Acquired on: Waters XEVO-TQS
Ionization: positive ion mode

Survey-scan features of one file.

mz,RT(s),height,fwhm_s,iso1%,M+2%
420.109,558,3.1e7,84,-,-
419.917,558,2.9e7,55,-,-
408.776,558,2.8e7,82,-,-
419.853,558,2.8e7,112,-,-
420.493,558,2.5e7,86,-,-
419.725,558,2.3e7,118,-,-
452.763,558,2.1e7,10,-,-
452.699,558,2.0e7,41,-,-
452.955,558,2.0e7,8,-,-
342.442,558,2.0e7,59,-,-
342.186,558,1.8e7,65,-,-
420.621,558,1.6e7,49,-,-
342.506,558,1.6e7,57,-,-
392.129,560,9.8e7,73,-,-
408.456,560,9.5e7,82,-,-
413.066,560,7.8e7,75,-,-
412.938,560,7.3e7,84,-,-
397.123,560,3.8e7,75,-,-
396.803,560,3.5e7,67,-,-
420.237,560,3.2e7,88,-,-
420.429,560,2.7e7,84,-,-
413.706,560,2.2e7,73,-,-
412.810,562,6.9e7,75,-,-
229.359,562,6.2e7,55,-,-
436.052,562,5.1e7,82,-,-
436.180,562,5.1e7,90,-,-
436.244,562,5.0e7,88,-,-
436.308,562,4.9e7,98,-,-
435.860,562,4.8e7,96,-,-
391.616,562,4.1e7,77,-,-
435.796,562,4.1e7,96,-,-
412.554,562,3.3e7,61,-,-
450.330,562,2.9e7,57,-,-
435.668,562,2.8e7,63,-,-
450.394,562,2.5e7,65,-,-
449.690,562,1.7e7,65,-,-
341.993,562,1.6e7,65,-,-
450.586,562,1.6e7,51,-,-
435.604,562,1.4e7,16,-,-
414.218,562,1.4e7,18,-,-
